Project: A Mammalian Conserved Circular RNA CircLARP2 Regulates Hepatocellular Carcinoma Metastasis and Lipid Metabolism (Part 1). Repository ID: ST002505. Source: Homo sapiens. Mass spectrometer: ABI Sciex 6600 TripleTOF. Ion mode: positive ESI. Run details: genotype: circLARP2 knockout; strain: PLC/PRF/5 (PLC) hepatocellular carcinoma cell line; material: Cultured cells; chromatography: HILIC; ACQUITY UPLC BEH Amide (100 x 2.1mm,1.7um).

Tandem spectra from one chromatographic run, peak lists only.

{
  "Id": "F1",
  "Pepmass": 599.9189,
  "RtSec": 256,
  "m_z": [136.938, 208.014, 234.915, 305.991, 403.968],
  "rel_int": [775, 10000, 1388, 3716, 466]
}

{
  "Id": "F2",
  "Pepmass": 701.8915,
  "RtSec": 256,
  "m_z": [136.943, 138.941, 176.877, 178.869, 208.014, 210.009, 212.011, 234.918, 236.918, 238.915, 305.994, 306.988, 307.986, 309.848, 309.994, 332.894, 334.887, 334.902, 336.893, 403.962, 405.961, 407.957],
  "rel_int": [566, 566, 707, 566, 5352, 6025, 848, 2534, 2786, 707, 4526, 566, 10000, 566, 2195, 1047, 2644, 2192, 1444, 3118, 9346, 4043]
}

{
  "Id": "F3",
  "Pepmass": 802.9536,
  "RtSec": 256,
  "m_z": [136.944, 208.006, 234.918, 241.996, 305.964, 305.991, 307.986, 310.836, 332.889, 339.962, 339.977, 377.091, 403.973, 405.964, 411.011, 411.048, 437.950, 507.046, 509.026, 535.924, 606.984, 607.036],
  "rel_int": [822, 1362, 547, 3748, 547, 2666, 547, 822, 1095, 2888, 2334, 547, 2939, 822, 808, 5312, 4165, 822, 10000, 1095, 1362, 1089]
}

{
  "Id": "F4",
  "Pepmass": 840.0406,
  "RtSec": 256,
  "m_z": [208.016, 305.984, 377.061, 403.954, 475.043, 546.112, 573.015, 644.101, 670.984, 742.030, 742.060],
  "rel_int": [1740, 2336, 5210, 2681, 10000, 6343, 1636, 2874, 462, 895, 1519]
}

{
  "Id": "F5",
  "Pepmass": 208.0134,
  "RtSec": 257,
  "m_z": [121.089],
  "rel_int": [10000]
}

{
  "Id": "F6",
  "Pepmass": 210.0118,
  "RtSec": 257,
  "m_z": [40.962],
  "rel_int": [10000]
}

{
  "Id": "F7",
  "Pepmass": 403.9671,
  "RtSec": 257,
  "m_z": [136.939, 208.012],
  "rel_int": [537, 10000]
}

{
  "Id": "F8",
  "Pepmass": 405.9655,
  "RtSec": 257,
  "m_z": [40.962, 94.930, 136.939, 138.939, 208.012, 210.011],
  "rel_int": [852, 497, 705, 952, 9097, 10000]
}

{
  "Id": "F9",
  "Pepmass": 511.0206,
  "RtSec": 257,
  "m_z": [136.942, 208.020, 209.018, 209.974, 210.015, 241.996, 242.996, 243.995],
  "rel_int": [670, 2122, 670, 670, 4578, 10000, 670, 4937]
}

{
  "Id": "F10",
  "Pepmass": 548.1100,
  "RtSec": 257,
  "m_z": [207.971, 208.012, 209.974, 210.007, 281.015, 379.038, 379.055],
  "rel_int": [532, 10000, 532, 6602, 8032, 545, 545]
}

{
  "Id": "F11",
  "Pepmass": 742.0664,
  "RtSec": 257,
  "m_z": [208.014, 305.986, 377.068, 403.967, 474.990, 475.042, 546.108],
  "rel_int": [5767, 1537, 10000, 497, 688, 2986, 2932]
}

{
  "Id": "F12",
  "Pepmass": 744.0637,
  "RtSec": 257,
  "m_z": [208.014, 209.010, 210.013, 236.914, 281.010, 305.984, 307.944, 307.995, 361.959, 377.057, 378.992, 379.006, 379.055, 450.015, 450.060, 475.048, 477.044, 546.095, 546.118, 548.025, 548.044, 548.100],
  "rel_int": [7988, 573, 5674, 573, 3762, 2734, 573, 1711, 573, 8438, 852, 1411, 10000, 852, 2126, 3066, 3552, 859, 1527, 1425, 1138, 3367]
}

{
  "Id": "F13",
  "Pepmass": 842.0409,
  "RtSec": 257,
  "m_z": [208.010, 210.009, 305.991, 377.060, 379.068, 403.970, 405.952, 450.054, 475.030, 476.974, 477.047, 546.102, 548.015, 548.051, 548.110, 573.025, 575.028, 644.104, 646.024, 646.078, 646.099, 744.071],
  "rel_int": [3845, 983, 1942, 6011, 4390, 1831, 2252, 1223, 7695, 1199, 10000, 6904, 3926, 2166, 7505, 1223, 1937, 1615, 1217, 3406, 3206, 2944]
}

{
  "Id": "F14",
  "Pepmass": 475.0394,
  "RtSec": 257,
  "m_z": [208.012],
  "rel_int": [10000]
}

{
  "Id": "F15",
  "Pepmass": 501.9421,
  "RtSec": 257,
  "m_z": [136.939, 207.981, 208.014, 234.913, 305.991],
  "rel_int": [1548, 523, 10000, 469, 427]
}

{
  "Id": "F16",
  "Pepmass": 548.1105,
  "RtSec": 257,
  "m_z": [208.012, 209.020, 210.009, 281.006, 379.055],
  "rel_int": [10000, 565, 7969, 4236, 557]
}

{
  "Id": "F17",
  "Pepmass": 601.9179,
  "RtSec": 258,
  "m_z": [136.938, 138.936, 176.873, 208.014, 210.011, 234.924, 236.923, 305.984, 307.983, 403.962, 405.964],
  "rel_int": [1149, 803, 776, 10000, 4307, 2136, 1224, 3750, 2727, 439, 609]
}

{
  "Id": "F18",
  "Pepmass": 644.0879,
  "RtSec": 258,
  "m_z": [207.975, 208.014, 305.989, 377.063],
  "rel_int": [560, 10000, 630, 6660]
}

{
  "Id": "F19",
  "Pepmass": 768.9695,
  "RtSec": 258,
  "m_z": [208.012, 305.991, 332.896, 377.017, 377.063, 403.970, 475.042, 501.933, 501.955, 573.025],
  "rel_int": [2859, 4060, 587, 502, 5010, 5713, 10000, 476, 469, 1531]
}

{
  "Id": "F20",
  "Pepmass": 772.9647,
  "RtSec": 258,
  "m_z": [176.873, 208.018, 210.015, 281.003, 305.991, 307.983, 307.993, 309.976, 377.066, 378.057, 379.063, 404.954, 405.958, 407.954, 443.883, 445.920, 475.055, 476.961, 477.041, 479.032, 575.028, 576.994],
  "rel_int": [1721, 5962, 4734, 2583, 3442, 7788, 4304, 2583, 8403, 2583, 7583, 2583, 6641, 3442, 2583, 2583, 5737, 2583, 10000, 4282, 2583, 2583]
}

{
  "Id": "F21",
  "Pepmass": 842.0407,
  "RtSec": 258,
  "m_z": [208.004, 210.015, 305.991, 307.995, 377.055, 378.076, 379.057, 403.973, 405.967, 450.063, 475.048, 476.035, 477.023, 546.131, 548.054, 548.104, 575.028, 644.075, 644.104, 646.085, 744.036, 744.074],
  "rel_int": [3108, 1159, 1230, 1484, 7637, 927, 4277, 2742, 2489, 927, 8145, 927, 10000, 5337, 1738, 6904, 3774, 1154, 1307, 3748, 1440, 1749]
}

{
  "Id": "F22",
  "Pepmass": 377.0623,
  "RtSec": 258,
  "m_z": [207.987, 208.012],
  "rel_int": [810, 10000]
}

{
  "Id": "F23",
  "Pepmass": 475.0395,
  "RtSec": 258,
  "m_z": [208.014],
  "rel_int": [10000]
}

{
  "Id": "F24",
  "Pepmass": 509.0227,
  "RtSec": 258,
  "m_z": [208.014, 241.995],
  "rel_int": [4351, 10000]
}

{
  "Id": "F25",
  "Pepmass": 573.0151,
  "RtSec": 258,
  "m_z": [207.971, 208.014, 305.996, 377.071],
  "rel_int": [685, 10000, 947, 2184]
}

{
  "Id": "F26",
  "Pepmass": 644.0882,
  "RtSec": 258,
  "m_z": [207.981, 208.012, 305.993, 377.057, 546.125],
  "rel_int": [482, 10000, 663, 6836, 538]
}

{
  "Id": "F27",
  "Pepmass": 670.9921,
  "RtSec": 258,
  "m_z": [136.936, 208.014, 234.909, 305.991, 377.055, 403.959, 475.033, 475.064],
  "rel_int": [544, 10000, 408, 6338, 5986, 1235, 2393, 1702]
}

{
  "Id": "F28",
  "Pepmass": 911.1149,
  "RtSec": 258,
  "m_z": [208.014, 305.981, 377.068, 403.950, 403.967, 475.042, 546.121, 572.991, 573.018, 573.038, 644.086, 715.145, 742.056, 813.151, 911.108],
  "rel_int": [1287, 568, 3501, 454, 760, 5498, 10000, 865, 708, 565, 4602, 3462, 1814, 2433, 454]
}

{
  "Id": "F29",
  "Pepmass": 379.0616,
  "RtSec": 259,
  "m_z": [40.962, 176.874, 207.991, 208.018, 209.020, 209.966, 209.984, 210.017, 281.017],
  "rel_int": [2478, 410, 810, 5776, 1229, 820, 1210, 10000, 820]
}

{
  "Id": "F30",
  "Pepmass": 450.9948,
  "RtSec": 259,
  "m_z": [112.901, 207.973, 207.987, 208.010, 281.020, 282.000, 282.029],
  "rel_int": [2207, 509, 500, 10000, 526, 1030, 947]
}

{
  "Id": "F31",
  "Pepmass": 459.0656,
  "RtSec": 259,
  "m_z": [192.030, 207.983, 208.010],
  "rel_int": [802, 522, 10000]
}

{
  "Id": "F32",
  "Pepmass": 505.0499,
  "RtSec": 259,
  "m_z": [166.957, 207.975, 208.012],
  "rel_int": [1282, 699, 10000]
}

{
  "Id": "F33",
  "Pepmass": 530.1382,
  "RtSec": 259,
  "m_z": [192.032, 208.016, 361.090],
  "rel_int": [1155, 10000, 709]
}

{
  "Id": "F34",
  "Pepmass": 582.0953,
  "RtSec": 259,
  "m_z": [207.981, 208.018, 209.018, 210.009, 242.000, 242.993, 243.006, 243.995, 281.001, 413.056],
  "rel_int": [779, 5527, 595, 3979, 10000, 793, 1421, 7954, 595, 595]
}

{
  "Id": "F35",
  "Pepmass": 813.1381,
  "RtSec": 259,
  "m_z": [208.016, 305.976, 305.991, 377.000, 377.068, 475.042, 546.108, 644.054, 644.097, 715.134, 715.156],
  "rel_int": [3838, 590, 886, 583, 10000, 2213, 9521, 590, 590, 590, 590]
}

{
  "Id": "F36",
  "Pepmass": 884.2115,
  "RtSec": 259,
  "m_z": [208.012, 377.019, 377.071, 546.121, 715.092, 715.171, 884.210],
  "rel_int": [938, 507, 4075, 10000, 416, 1630, 420]
}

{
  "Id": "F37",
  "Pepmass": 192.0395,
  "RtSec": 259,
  "m_z": [56.053, 57.037, 74.063, 84.044, 102.051, 102.060],
  "rel_int": [10000, 1200, 4800, 2400, 1200, 2400]
}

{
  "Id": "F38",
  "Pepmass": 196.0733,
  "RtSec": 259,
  "m_z": [94.929],
  "rel_int": [10000]
}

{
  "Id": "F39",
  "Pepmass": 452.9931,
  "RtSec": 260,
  "m_z": [40.961, 112.893, 114.893, 114.902, 207.977, 208.020, 210.002, 210.023, 242.011, 281.008, 282.992],
  "rel_int": [747, 1494, 4539, 1494, 747, 10000, 2988, 2988, 747, 747, 747]
}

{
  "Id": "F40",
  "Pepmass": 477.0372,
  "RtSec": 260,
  "m_z": [94.929, 176.861, 208.014, 209.016, 210.015, 241.993, 245.970, 263.979, 280.986],
  "rel_int": [4514, 583, 10000, 1166, 5610, 1166, 583, 1750, 583]
}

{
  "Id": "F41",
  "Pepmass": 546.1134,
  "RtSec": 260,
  "m_z": [208.014],
  "rel_int": [10000]
}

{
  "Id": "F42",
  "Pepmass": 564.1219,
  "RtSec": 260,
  "m_z": [191.968, 192.044, 204.910, 207.961, 208.016, 210.013, 226.011, 226.026, 241.995, 242.998, 281.005, 283.002, 361.087, 377.065, 395.027, 395.066, 395.097, 411.033],
  "rel_int": [421, 841, 421, 421, 10000, 841, 841, 2222, 9648, 421, 421, 421, 841, 421, 421, 1261, 841, 421]
}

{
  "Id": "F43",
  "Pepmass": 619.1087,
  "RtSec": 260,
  "m_z": [208.014, 281.010, 450.056, 450.074],
  "rel_int": [1241, 10000, 682, 477]
}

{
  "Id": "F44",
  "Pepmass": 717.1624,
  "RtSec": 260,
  "m_z": [207.989, 208.014, 209.008, 209.026, 209.972, 210.017, 241.991, 281.012, 377.068, 378.059, 379.011, 379.063, 450.033, 450.047, 450.071, 450.083, 514.148, 546.078, 546.118, 546.137, 548.077, 548.113],
  "rel_int": [654, 6152, 1309, 654, 654, 3254, 654, 1963, 5093, 654, 1293, 10000, 1309, 1963, 654, 654, 654, 654, 1963, 1963, 1309, 2600]
}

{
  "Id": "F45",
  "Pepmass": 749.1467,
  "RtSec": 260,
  "m_z": [176.867, 207.987, 208.007, 242.000, 283.023, 377.057, 379.063, 411.044, 450.984, 452.011, 452.053, 546.088, 546.118, 546.160, 580.039, 580.103],
  "rel_int": [852, 852, 6450, 5698, 852, 9736, 1704, 10000, 852, 852, 852, 2556, 852, 1704, 852, 5479]
}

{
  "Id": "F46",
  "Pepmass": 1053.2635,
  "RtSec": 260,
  "m_z": [208.005, 377.041, 377.057, 546.118, 715.159, 884.105, 884.222],
  "rel_int": [537, 537, 537, 3999, 5200, 531, 10000]
}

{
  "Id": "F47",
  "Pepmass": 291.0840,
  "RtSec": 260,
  "m_z": [94.933],
  "rel_int": [10000]
}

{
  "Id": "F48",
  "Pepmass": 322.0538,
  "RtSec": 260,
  "m_z": [189.997],
  "rel_int": [10000]
}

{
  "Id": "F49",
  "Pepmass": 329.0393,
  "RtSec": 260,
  "m_z": [329.021, 329.041],
  "rel_int": [7500, 10000]
}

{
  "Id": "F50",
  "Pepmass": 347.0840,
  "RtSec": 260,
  "m_z": [166.945],
  "rel_int": [10000]
}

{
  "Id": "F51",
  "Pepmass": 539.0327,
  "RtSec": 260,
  "m_z": [176.865, 207.975, 208.012, 241.993, 283.049, 411.033],
  "rel_int": [603, 603, 2413, 10000, 603, 603]
}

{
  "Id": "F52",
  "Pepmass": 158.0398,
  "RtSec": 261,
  "m_z": [40.960, 44.050, 70.069, 72.077, 84.087, 98.092, 130.057],
  "rel_int": [10000, 872, 872, 1743, 1743, 872, 872]
}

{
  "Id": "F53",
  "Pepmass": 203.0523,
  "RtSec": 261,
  "m_z": [60.055, 70.062, 86.095, 144.100, 161.101],
  "rel_int": [3333, 10000, 3333, 3333, 3333]
}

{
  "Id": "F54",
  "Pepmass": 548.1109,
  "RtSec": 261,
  "m_z": [70.062, 118.087, 130.088, 176.873, 208.010, 210.011, 241.989, 281.008, 281.022, 379.076],
  "rel_int": [3333, 10000, 3333, 6665, 10000, 10000, 6665, 6665, 6665, 3333]
}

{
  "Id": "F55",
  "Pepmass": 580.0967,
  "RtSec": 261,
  "m_z": [208.014, 208.026, 241.261, 241.995, 283.009, 411.036, 411.122],
  "rel_int": [4543, 2554, 638, 10000, 1915, 1277, 638]
}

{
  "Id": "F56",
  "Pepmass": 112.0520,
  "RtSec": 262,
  "m_z": [70.069],
  "rel_int": [10000]
}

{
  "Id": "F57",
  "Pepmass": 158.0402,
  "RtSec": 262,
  "m_z": [40.962, 70.069, 72.080, 84.078, 114.046],
  "rel_int": [10000, 762, 762, 762, 1143]
}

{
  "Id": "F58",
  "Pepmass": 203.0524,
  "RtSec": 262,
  "m_z": [86.092, 144.100, 157.076],
  "rel_int": [5000, 10000, 10000]
}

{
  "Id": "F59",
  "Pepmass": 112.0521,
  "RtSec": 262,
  "m_z": [83.910],
  "rel_int": [10000]
}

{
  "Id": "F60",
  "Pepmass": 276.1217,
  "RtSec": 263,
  "m_z": [40.962, 96.962, 112.047, 112.055, 114.048, 115.040, 115.058, 118.080, 156.042, 157.043, 158.036, 159.041],
  "rel_int": [2242, 561, 1121, 1682, 1682, 561, 1682, 561, 10000, 1121, 6035, 5249]
}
